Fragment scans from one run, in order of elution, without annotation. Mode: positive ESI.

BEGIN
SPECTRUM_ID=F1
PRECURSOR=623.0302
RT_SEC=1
# MZ,height
623.0323,100
540.0026,68
475.9920,43
477.9870,30
558.0136,24
395.9605,21
411.9824,21
413.9756,21
455.9889,18
393.9669,17
475.6536,17
289.9860,16
191.9553,15
331.0157,15
349.9752,14
458.9855,14
364.9006,13
206.9705,13
514.8401,13
351.9570,12
353.9492,12
186.9671,12
479.0000,11
541.0240,11
287.9464,11
125.9944,10
285.9573,10
457.9799,10
END

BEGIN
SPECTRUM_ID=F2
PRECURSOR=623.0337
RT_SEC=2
# MZ,height
540.0044,100
623.0348,81
477.9913,55
558.0173,26
413.9797,22
393.9767,18
455.9937,17
415.9663,17
416.9492,17
559.0837,16
353.9567,15
290.9298,14
274.9338,13
542.0087,12
457.9850,11
471.4322,11
188.9635,10
248.9468,10
204.9775,10
349.9637,10
386.9481,10
146.0035,9
416.1207,9
373.9600,9
498.9843,9
456.9918,9
391.9719,8
478.9915,8
END

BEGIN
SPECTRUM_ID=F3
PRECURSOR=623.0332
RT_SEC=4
# MZ,height
623.0330,100
540.0062,87
477.9891,51
558.0204,33
541.0048,30
331.9665,26
393.9715,24
413.9846,23
125.9900,23
167.1952,22
395.9558,20
333.9502,20
336.9447,17
167.0181,17
282.8978,16
416.9479,15
248.9140,15
455.9913,15
352.0111,14
287.9421,14
329.9589,13
415.9818,12
353.9549,11
475.9974,11
END

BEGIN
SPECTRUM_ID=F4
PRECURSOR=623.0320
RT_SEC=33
# MZ,height
623.0355,100
540.0066,98
558.0174,55
393.9755,48
475.9957,44
477.9950,41
413.9787,31
455.9907,28
349.9588,24
125.9971,22
455.0077,22
394.0127,21
468.1741,21
309.9499,20
541.0084,20
389.0031,19
351.9741,18
415.9785,16
456.9996,16
478.9864,13
559.0020,13
END

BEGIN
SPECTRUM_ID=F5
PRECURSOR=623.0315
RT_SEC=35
# MZ,height
623.0350,100
540.0063,100
477.9914,72
558.0165,46
393.9682,35
541.0020,31
272.9332,29
455.9876,25
413.9775,22
540.0753,22
475.9972,20
267.9367,20
99.0155,17
416.0229,16
559.0059,16
550.1370,16
207.9812,16
123.9970,15
160.8813,15
381.8810,15
186.9656,14
292.9257,13
352.9420,13
125.9903,12
333.9436,11
373.9694,11
334.9343,10
290.9261,10
END

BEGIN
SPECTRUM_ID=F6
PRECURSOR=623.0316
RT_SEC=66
# MZ,height
540.0119,100
623.0372,97
477.9853,73
125.9929,38
475.9963,33
267.9368,33
455.9971,29
558.0212,27
289.9501,25
540.0784,24
476.9926,23
620.5728,22
218.9501,20
353.9443,20
411.9790,19
254.9259,19
457.0009,19
621.1177,18
540.1132,18
269.9297,17
393.9739,17
243.9261,17
290.9269,16
268.9809,16
291.9361,16
349.9558,16
274.9348,16
309.9486,16
END

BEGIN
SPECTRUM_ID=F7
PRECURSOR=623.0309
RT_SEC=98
# MZ,height
540.0079,100
623.0331,97
558.0189,26
477.9870,25
455.9861,22
415.9740,21
393.9734,20
475.9979,18
413.9833,18
103.0111,15
540.8798,14
331.9688,13
392.9891,13
414.9858,13
287.9148,12
329.9623,12
416.9741,12
559.0211,12
446.4707,11
149.0115,11
227.9289,11
290.0132,11
435.9778,11
591.7529,11
289.9442,10
291.9359,10
560.0191,10
311.9518,10
END

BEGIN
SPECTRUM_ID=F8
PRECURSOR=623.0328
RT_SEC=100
# MZ,height
540.0092,100
623.0314,75
477.9888,39
558.0173,33
415.9734,29
455.9907,28
331.9622,25
393.9694,21
248.9772,21
435.9738,19
475.9942,17
292.9296,12
329.9582,12
289.9355,11
292.9762,11
286.9478,11
541.0143,11
98.9088,10
437.9810,10
249.9892,10
225.9885,10
309.9528,10
479.9846,10
291.9326,9
122.9920,9
266.9308,9
505.4571,9
227.1495,9
END

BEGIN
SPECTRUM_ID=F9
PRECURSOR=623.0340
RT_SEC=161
# MZ,height
623.0333,100
540.0065,73
558.0181,31
455.9885,26
478.9862,26
289.9398,25
414.0077,24
393.9672,24
331.9650,23
477.9890,22
414.9522,21
125.9970,19
459.6964,17
90.9825,16
458.0060,16
395.8942,16
479.0711,16
541.3737,15
407.2106,15
199.0824,14
233.0104,14
541.0006,14
538.3900,14
458.0613,14
136.0662,14
540.0610,14
249.9949,13
334.9292,13
END

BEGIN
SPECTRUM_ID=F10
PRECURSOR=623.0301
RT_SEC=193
# MZ,height
623.0318,100
540.0029,96
415.9727,54
455.9857,48
558.0238,35
477.9878,35
292.9214,33
393.9662,29
99.9990,23
250.9106,23
204.9763,21
284.9608,21
328.1287,20
352.9494,20
469.1383,20
191.9562,20
411.9864,19
332.9607,19
131.0107,19
69.8830,18
309.9516,18
394.9696,18
560.8894,18
440.2507,18
159.0812,17
269.0131,17
539.7936,17
620.2252,17
END

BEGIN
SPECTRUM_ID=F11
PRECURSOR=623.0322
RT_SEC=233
# MZ,height
540.0074,100
623.0360,65
558.0149,50
477.9866,43
541.0195,37
311.9742,31
393.9656,26
415.9685,26
120.0838,22
341.1462,21
284.1460,19
348.8220,19
413.9699,19
405.2078,18
211.1379,17
172.8322,17
305.1548,17
355.0009,17
414.0587,17
496.0201,17
197.1323,17
539.2164,17
441.8662,16
475.9881,16
237.1372,16
258.1443,16
214.1554,15
308.9340,15
END

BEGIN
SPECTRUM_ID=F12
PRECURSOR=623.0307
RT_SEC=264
# MZ,height
623.0385,100
540.0073,67
477.9945,43
393.9661,41
558.0110,31
475.9904,27
413.9716,20
289.9388,20
308.7840,18
454.2284,16
340.3062,16
489.0433,16
267.9482,15
364.1531,15
157.1342,14
455.9925,14
266.9729,14
269.9694,13
541.0196,13
557.0173,13
125.0240,13
312.9407,13
309.9448,12
99.9931,12
271.9327,12
558.0596,11
381.1436,11
415.9725,11
END

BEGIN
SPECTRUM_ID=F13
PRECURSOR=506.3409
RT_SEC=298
# MZ,height
506.3372,100
101.0574,45
176.9198,41
296.1864,39
97.0670,35
198.8584,35
189.0453,32
258.9947,30
433.2965,29
293.0917,28
504.0990,28
336.0620,27
346.9424,27
225.1226,27
329.1919,25
179.0733,25
417.0414,25
261.8432,23
374.1862,22
320.8991,21
347.1572,20
428.1808,19
498.5578,18
445.3624,15
344.3517,15
END

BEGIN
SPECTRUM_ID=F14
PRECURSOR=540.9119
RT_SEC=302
# MZ,height
379.0265,100
354.9451,74
381.0331,60
538.9173,46
380.0287,40
210.0690,35
540.9059,34
153.0012,30
352.9451,30
353.9478,22
202.9531,19
381.0849,18
521.0057,16
285.0915,16
382.0338,15
435.9939,15
98.0604,14
454.2008,14
310.9636,14
377.0135,14
272.1191,13
353.1678,13
123.0844,13
187.0606,13
211.0742,13
380.8288,13
382.0935,13
445.9326,13
END

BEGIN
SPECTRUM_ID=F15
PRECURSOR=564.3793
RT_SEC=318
# MZ,height
564.3794,100
116.9826,60
497.0229,56
276.9344,47
142.9521,46
189.0999,45
351.0121,45
311.9355,44
421.0003,40
499.0281,40
473.1379,39
164.9254,38
364.0162,38
562.4109,37
241.1333,37
352.9439,36
363.7394,36
377.1141,36
418.7966,36
315.1103,35
333.1710,35
257.1169,34
352.1190,34
498.9348,34
253.0120,33
264.1609,33
296.8024,33
382.9772,33
END

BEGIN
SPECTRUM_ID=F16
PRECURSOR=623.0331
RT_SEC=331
# MZ,height
623.0312,100
540.0078,55
477.9897,47
415.9740,33
541.0097,33
393.9819,32
558.0189,27
621.4108,26
457.9730,25
80.9497,22
476.0778,20
305.9613,20
329.9569,18
414.0957,18
494.5494,18
513.2498,18
290.0066,18
398.9702,17
349.9631,17
456.9856,16
186.0808,16
414.9820,16
144.1265,15
250.9046,15
584.8442,15
168.9760,15
232.9290,15
307.2666,15
END

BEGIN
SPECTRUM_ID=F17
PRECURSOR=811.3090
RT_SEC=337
# MZ,height
425.1360,100
426.1389,31
427.1364,18
409.1630,8
428.1414,6
306.0827,3
428.5016,3
599.3154,3
695.1644,3
121.0639,3
END

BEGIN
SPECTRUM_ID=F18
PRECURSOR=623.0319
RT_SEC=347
# MZ,height
623.0332,100
540.0035,77
475.9934,26
477.9859,23
413.9760,19
558.0281,19
621.4883,19
494.0009,18
204.9763,18
416.6678,17
335.6575,17
551.4854,17
559.0267,16
541.0047,16
621.4300,16
410.2130,15
255.0080,15
312.9300,15
227.9889,14
266.9273,14
306.1592,14
444.3351,14
398.9698,14
407.1870,14
409.1630,14
146.0994,14
227.0863,14
243.8822,14
END

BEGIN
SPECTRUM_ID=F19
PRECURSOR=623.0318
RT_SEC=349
# MZ,height
623.0284,100
540.0078,67
558.0133,44
455.9823,37
413.9754,33
477.9933,28
395.9697,26
331.9545,24
351.9615,23
528.7891,21
346.4092,20
478.9909,20
476.0026,19
119.9989,19
331.0120,19
394.9656,19
467.1469,18
290.0096,17
178.9003,17
308.9479,17
350.0779,17
164.9203,17
388.0628,17
415.9699,16
621.4158,16
168.0030,15
439.8253,15
491.1948,15
END

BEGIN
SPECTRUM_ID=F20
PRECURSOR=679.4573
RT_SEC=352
# MZ,height
679.4576,100
351.0455,11
223.9994,10
199.9698,8
675.4938,8
105.0730,8
307.2173,8
323.0211,8
299.0944,8
496.9652,7
532.7870,7
117.0858,7
552.1949,7
523.7637,7
523.1497,6
549.0045,6
636.1628,6
584.9778,6
265.0468,6
622.0308,6
645.1741,6
672.4439,6
580.2183,6
628.9741,5
554.0088,5
538.3303,5
611.6803,5
313.1338,4
END

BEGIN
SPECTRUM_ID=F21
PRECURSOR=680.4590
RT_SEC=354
# MZ,height
680.4631,100
173.9969,47
197.1379,44
437.2009,41
232.0526,37
513.3342,36
576.2123,35
631.0338,34
251.1561,31
326.8622,31
465.1509,28
158.9106,27
244.1024,27
322.1988,27
472.0443,27
536.8184,27
570.8615,27
411.1593,26
357.2101,25
352.2307,25
580.2371,25
459.1341,24
622.0230,24
341.2047,24
438.1927,23
447.2390,23
510.7883,23
313.2145,22
END

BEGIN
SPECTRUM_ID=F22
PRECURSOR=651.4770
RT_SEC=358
# MZ,height
337.2350,100
338.2421,17
319.2214,15
339.2384,11
335.2284,9
228.1961,8
455.0972,8
391.1274,8
313.1763,7
413.1575,7
220.0926,7
409.1510,7
342.2009,6
409.1912,6
485.1736,6
213.0080,6
303.2411,6
317.1675,6
590.9794,6
282.9512,6
319.2881,6
359.2103,6
437.0535,6
336.2386,5
479.0718,5
301.8305,5
324.2444,5
419.1591,5
END

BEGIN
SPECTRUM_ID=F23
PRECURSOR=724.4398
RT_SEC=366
# MZ,height
437.1949,100
438.1983,22
313.3587,16
439.2060,4
438.0688,4
END

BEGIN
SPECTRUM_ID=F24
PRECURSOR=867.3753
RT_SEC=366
# MZ,height
453.1688,100
454.1719,28
455.1705,13
437.1912,8
456.1636,3
END

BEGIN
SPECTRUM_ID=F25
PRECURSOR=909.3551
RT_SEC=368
# MZ,height
437.1948,100
438.1967,40
495.1477,30
491.1285,23
490.1419,12
439.2111,8
496.2657,8
499.1777,7
493.2502,7
494.1600,7
424.8268,7
781.2728,7
337.2656,6
135.0758,6
280.9884,6
492.1379,5
246.1880,5
263.9414,5
873.9819,5
906.2311,5
434.0002,5
445.9247,5
511.1124,5
542.2812,5
589.8683,5
489.1442,5
500.1569,5
554.4771,5
END

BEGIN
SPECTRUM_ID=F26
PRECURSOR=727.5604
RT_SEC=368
# MZ,height
437.1939,100
313.3581,89
296.3313,33
314.3659,30
438.1993,22
297.3412,16
216.9953,10
411.2484,9
255.2081,8
311.1567,8
710.5102,8
128.8807,7
358.2030,7
267.0638,7
313.3169,7
569.0730,7
598.3231,7
535.0289,7
309.7592,6
431.2052,6
638.9740,6
642.9649,6
561.0449,6
440.3217,6
544.0371,6
440.9601,5
315.3572,5
500.6504,5
END

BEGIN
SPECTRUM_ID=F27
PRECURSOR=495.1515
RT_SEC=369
# MZ,height
437.1926,100
438.1975,59
102.9707,16
431.1062,13
119.0840,13
149.1110,12
124.9929,11
227.0624,11
493.3694,11
378.9926,11
303.1199,10
324.2121,10
264.0189,10
390.3179,10
184.0767,9
455.1946,9
297.8617,9
339.0055,9
341.9398,8
413.0604,8
438.5382,8
257.9911,8
402.2881,8
440.2216,8
290.2095,7
351.0309,7
253.0722,7
325.1039,7
END

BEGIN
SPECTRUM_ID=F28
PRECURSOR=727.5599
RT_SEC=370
# MZ,height
313.3571,100
437.1968,72
296.3336,39
438.1949,36
314.3667,19
233.1744,10
422.2083,9
315.3643,9
439.1962,9
316.3358,9
239.8601,9
368.0321,9
366.2268,8
297.3251,8
175.1316,8
560.0468,8
140.0673,7
469.1209,7
673.0832,7
561.0021,7
654.0403,7
311.1425,7
662.8800,7
243.2120,7
326.1547,7
348.9444,7
621.3046,7
312.1882,6
END

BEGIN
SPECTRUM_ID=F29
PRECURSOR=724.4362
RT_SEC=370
# MZ,height
313.3567,100
438.1926,41
437.1923,36
439.2061,25
296.3293,24
296.3658,12
439.2436,12
453.1862,12
550.8364,12
489.1482,11
688.2576,11
569.0536,11
199.0264,11
572.9772,11
314.3623,11
131.0265,11
356.6882,10
104.9936,10
206.9704,9
255.0050,9
297.3368,9
369.1465,9
80.8744,8
383.1950,8
206.8989,8
309.1610,8
520.1395,8
632.5280,8
END

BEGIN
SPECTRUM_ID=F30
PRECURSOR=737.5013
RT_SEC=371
# MZ,height
437.1948,100
737.5043,22
438.1968,21
327.3731,6
368.2384,6
437.2560,6
504.2374,6
99.9891,6
184.0768,5
325.2366,5
164.0087,5
164.9294,5
341.1904,5
619.0181,4
389.2269,4
436.0027,4
625.0716,4
278.1533,4
440.9685,4
320.1837,4
378.2964,4
735.3714,4
673.9918,4
383.1097,3
362.2668,3
246.9746,3
407.2433,3
429.2715,3
END

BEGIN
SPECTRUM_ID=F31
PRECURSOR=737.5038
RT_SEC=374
# MZ,height
437.1902,100
438.1951,25
737.5025,24
644.0219,18
614.9941,14
318.2908,13
468.1704,13
388.7566,12
100.9475,12
627.9576,11
279.1123,11
238.0413,10
343.2130,10
459.1902,10
644.8870,9
263.2476,9
311.1183,9
320.1767,9
443.2047,9
256.2668,9
313.3593,9
319.2984,9
439.2172,8
677.1539,8
473.1859,7
678.3131,7
357.2144,7
611.0125,7
END

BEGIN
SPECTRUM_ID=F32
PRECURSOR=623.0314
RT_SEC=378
# MZ,height
540.0096,100
623.0303,90
558.0157,63
413.9854,32
477.9948,31
455.9940,29
393.9687,23
415.9679,21
97.1120,20
354.9406,20
103.0050,20
47.0323,19
580.6736,17
478.9740,16
80.9496,16
280.0396,16
535.4750,16
209.9438,16
300.9642,16
494.0040,16
319.0607,16
602.0242,15
444.9765,15
539.0273,15
272.0047,15
620.4680,15
229.9471,14
495.1283,14
END

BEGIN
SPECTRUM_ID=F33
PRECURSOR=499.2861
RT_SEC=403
# MZ,height
184.0741,100
185.0779,38
104.1090,26
125.0000,24
437.2022,20
497.3488,14
203.0001,13
74.0255,12
372.9716,12
438.2058,12
313.3412,11
496.3409,11
122.9411,11
271.0381,11
314.2715,11
449.2086,11
234.1801,11
120.9632,10
175.0368,10
249.1534,10
167.9746,10
357.2476,10
375.2208,10
258.1081,9
329.1565,9
339.2938,9
256.2282,9
354.2370,9
END

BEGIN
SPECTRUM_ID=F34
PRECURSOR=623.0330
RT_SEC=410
# MZ,height
540.0045,100
623.0316,52
477.9935,48
371.9709,34
393.9718,26
558.0118,23
99.9971,21
391.9692,21
467.2203,21
367.2208,21
118.9214,20
289.9591,20
436.9788,19
209.0311,19
164.9332,19
560.0286,18
206.9677,17
515.7791,17
514.2764,17
316.1775,17
340.1779,17
135.0851,16
375.9688,16
411.9705,16
477.8979,16
268.9872,16
357.2068,16
248.9844,15
END

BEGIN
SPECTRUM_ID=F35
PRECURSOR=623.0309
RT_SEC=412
# MZ,height
540.0104,100
477.9870,94
558.0187,54
307.2176,40
541.0111,39
413.9792,37
393.9659,32
415.9775,30
309.9493,29
291.9410,27
394.0183,26
356.1819,25
247.9427,24
373.1526,24
619.3729,24
329.9574,23
188.0055,23
332.9826,23
338.2586,23
289.9411,22
319.2198,21
456.9951,21
525.2756,21
481.9696,20
559.0834,20
105.9859,20
287.9492,20
391.9731,20
END

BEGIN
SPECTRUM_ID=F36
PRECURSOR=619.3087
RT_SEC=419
# MZ,height
540.0038,100
619.3100,87
393.9836,74
319.2181,70
479.2324,51
477.9938,50
415.9828,47
181.0871,45
208.9656,44
331.9529,44
475.9987,43
558.0170,40
283.0211,39
285.9414,37
221.1465,36
124.1165,35
133.0847,34
289.1740,34
437.2360,32
293.2276,31
177.1181,31
341.3040,31
374.0244,31
206.9732,30
287.9449,30
304.1901,30
315.0044,30
449.1751,29
END

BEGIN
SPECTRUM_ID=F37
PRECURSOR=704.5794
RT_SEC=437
# MZ,height
184.0746,100
185.0805,13
186.0781,9
407.2917,8
184.0418,7
506.2260,7
165.0916,6
595.1041,6
210.9735,6
579.9845,6
385.1760,6
649.3980,6
335.1773,6
701.4211,6
558.2849,6
291.2299,6
474.9347,6
307.3049,6
249.1445,5
563.5389,5
326.8916,5
408.2969,5
409.2824,5
472.0841,5
503.3454,5
413.2021,5
702.4112,5
477.4028,5
END

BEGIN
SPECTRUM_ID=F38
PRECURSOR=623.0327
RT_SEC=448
# MZ,height
623.0313,100
540.0061,54
477.9867,38
319.2273,37
558.0181,36
415.9718,33
331.9578,31
559.0217,30
455.9818,27
351.9624,24
292.9215,24
254.9224,22
288.9343,22
289.9421,22
331.0049,21
475.9927,21
124.9373,21
395.9659,21
310.3018,21
242.2862,20
352.9441,20
310.8202,19
381.1784,19
48.9241,19
373.9615,19
588.7778,19
141.0761,18
345.2450,18
END

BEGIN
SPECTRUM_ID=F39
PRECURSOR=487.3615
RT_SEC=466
# MZ,height
487.3586,100
198.1415,14
365.1059,14
471.7559,13
288.0735,11
243.2775,10
343.2683,10
328.9974,10
360.2867,10
182.8088,9
431.3211,9
175.1239,9
322.2824,9
369.1394,9
282.1894,8
467.8437,8
163.1257,7
209.8604,7
302.8295,7
343.2241,7
END

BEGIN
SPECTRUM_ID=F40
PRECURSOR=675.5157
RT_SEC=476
# MZ,height
321.2407,100
377.2676,25
322.2455,16
323.2515,9
378.2710,5
138.9076,4
317.2100,4
135.1289,4
325.2331,4
284.1696,4
319.2249,4
376.2540,4
379.2699,4
184.0755,4
319.1510,4
451.1704,4
381.2592,3
295.2225,3
321.2892,3
177.9446,3
219.1352,3
320.2647,3
387.1825,3
297.1897,3
340.1118,3
411.3493,3
END

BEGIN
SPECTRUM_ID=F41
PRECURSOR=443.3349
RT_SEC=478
# MZ,height
443.3341,100
183.1179,10
147.0622,10
265.0956,10
414.1278,10
123.1154,9
259.2059,9
282.2795,9
295.1850,9
417.2444,9
134.9303,9
135.0804,8
284.2771,8
275.1974,8
125.0974,7
377.2842,7
178.9989,7
335.1626,7
441.4154,7
181.9524,7
336.9628,7
151.9499,7
340.3187,7
129.0749,7
216.1207,7
156.0049,6
425.1138,6
181.1034,6
END

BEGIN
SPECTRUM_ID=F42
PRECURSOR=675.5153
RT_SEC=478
# MZ,height
321.2408,100
322.2410,38
377.2676,36
291.1314,13
358.2972,11
378.2660,11
117.0902,10
175.1318,10
379.2676,10
407.3075,10
321.7793,10
218.8705,10
322.2730,9
343.2056,9
377.3267,9
98.9839,9
316.2584,9
320.2159,9
673.4553,9
217.1184,8
209.1210,8
266.8820,8
319.2952,8
351.2508,8
184.0714,8
315.3717,8
361.7559,8
658.4458,8
END

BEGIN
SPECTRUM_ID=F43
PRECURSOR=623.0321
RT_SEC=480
# MZ,height
540.0083,100
477.9942,88
623.0325,72
475.9968,71
393.9735,50
415.9725,44
619.4383,43
184.0754,34
334.9222,34
558.0225,31
498.0073,30
484.4030,29
585.6658,29
127.0839,28
413.9771,28
331.9449,28
563.5052,28
245.9353,27
352.2833,26
495.9998,26
527.4415,26
311.2569,26
392.9731,26
574.3439,26
166.9586,25
621.3983,25
270.9827,25
289.0727,25
END

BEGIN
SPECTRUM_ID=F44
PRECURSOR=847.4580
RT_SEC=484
# MZ,height
377.2661,100
184.0733,42
378.2723,22
661.6074,11
738.9894,11
259.0971,10
203.1222,10
344.3260,10
352.9815,10
378.3468,9
395.2662,9
759.5514,9
379.2637,9
142.9475,8
274.9699,8
451.1873,8
454.9785,8
342.2635,8
425.9092,8
556.8014,8
663.6076,8
377.2070,8
376.4083,7
491.1863,7
193.1203,7
435.7579,7
815.4371,7
97.1003,7
END

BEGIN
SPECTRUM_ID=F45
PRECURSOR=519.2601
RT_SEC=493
# MZ,height
519.2596,100
307.1129,21
289.2281,14
340.1004,13
178.1619,13
363.1710,12
403.2772,12
320.1408,11
251.0429,11
320.1799,11
229.8353,10
466.0861,10
173.1328,10
226.0509,9
341.3921,9
167.0844,9
163.9873,8
322.3390,8
516.3519,8
273.2648,8
337.1047,8
421.2368,8
517.2828,8
420.2419,8
367.2584,7
363.2125,6
374.1551,6
285.2795,5
END

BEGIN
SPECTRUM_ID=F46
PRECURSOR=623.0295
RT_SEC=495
# MZ,height
623.0353,100
540.0046,92
415.9689,62
455.9851,57
477.9866,40
331.9492,37
393.9714,35
413.9875,35
247.9312,33
417.9629,29
211.1089,29
103.9877,28
377.2606,28
183.0289,28
330.2203,28
621.4400,28
164.0738,27
189.9426,27
434.9693,27
115.0854,27
206.0448,27
515.3585,27
621.4067,26
263.2311,26
391.9765,26
251.2002,26
513.1362,26
135.1242,25
END

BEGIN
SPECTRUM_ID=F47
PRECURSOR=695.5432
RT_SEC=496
# MZ,height
365.2648,100
353.2662,29
366.2689,28
354.2714,12
186.9574,10
369.2087,10
123.1219,9
360.2335,9
363.2164,9
186.0100,9
366.1622,9
508.3206,9
416.3553,8
352.2533,8
372.1661,8
578.3428,8
592.2941,8
365.3106,8
369.2612,8
322.2998,8
369.2331,8
367.2280,7
598.3956,7
508.3968,7
693.4093,7
172.1195,7
85.0988,6
692.5093,6
END

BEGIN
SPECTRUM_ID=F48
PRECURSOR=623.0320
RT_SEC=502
# MZ,height
623.0351,100
540.0043,95
620.3632,33
132.0914,25
415.9623,25
393.9709,23
558.0921,22
235.2067,21
117.0924,20
405.3281,20
367.2626,20
246.9278,20
324.2623,20
436.0360,20
464.2902,20
124.0125,19
292.9250,19
289.2115,18
477.3027,18
289.9455,18
509.2627,17
254.9178,17
314.1057,17
449.2177,17
558.0117,16
323.6791,16
122.9897,16
205.1017,16
END

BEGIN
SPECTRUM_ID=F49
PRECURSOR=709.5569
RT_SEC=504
# MZ,height
353.2658,100
379.2827,97
354.2692,33
380.2821,29
378.3336,27
381.2891,16
184.0787,13
378.2980,13
313.2816,11
185.0787,8
379.2247,8
607.5969,8
203.1815,7
377.2685,7
163.9746,7
327.2902,7
151.1495,6
201.1043,6
569.4569,6
314.2111,6
310.1790,6
353.1493,6
353.3496,6
339.2982,6
355.2726,6
348.2133,6
341.1755,5
347.1755,5
END

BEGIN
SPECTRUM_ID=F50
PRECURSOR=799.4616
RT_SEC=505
# MZ,height
353.2664,100
184.0737,58
354.2669,34
137.1420,13
661.6013,13
471.3064,12
197.1269,10
146.9777,10
494.3763,10
393.2253,10
301.2020,10
138.9110,9
328.1862,9
350.2825,9
176.0535,9
703.6910,9
465.3098,9
600.5712,9
689.4056,9
614.5450,8
119.9510,8
483.1875,8
795.4783,8
399.2357,8
487.1982,8
509.1053,8
465.3612,7
281.3216,7
END

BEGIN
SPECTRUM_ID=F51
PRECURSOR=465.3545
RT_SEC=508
# MZ,height
465.3521,100
368.3478,54
311.2959,36
353.2289,21
369.3523,19
226.0300,17
329.3252,15
102.0930,15
86.9739,13
344.2704,13
103.0958,13
168.0777,13
354.2320,13
394.3969,13
451.3263,12
300.3057,12
128.1066,11
463.3009,11
373.1523,11
325.2651,11
412.3777,11
283.2520,10
301.0434,10
189.0260,10
285.7868,10
350.2602,10
180.0881,10
266.1872,10
END

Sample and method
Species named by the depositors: Homo sapiens
Acquired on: maXis
Preparation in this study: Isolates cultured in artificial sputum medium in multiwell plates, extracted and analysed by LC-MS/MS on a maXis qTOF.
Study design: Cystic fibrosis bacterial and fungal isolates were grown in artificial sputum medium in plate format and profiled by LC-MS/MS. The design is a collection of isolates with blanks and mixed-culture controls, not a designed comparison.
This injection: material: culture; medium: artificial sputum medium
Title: CF Strains ASM Media
MassIVE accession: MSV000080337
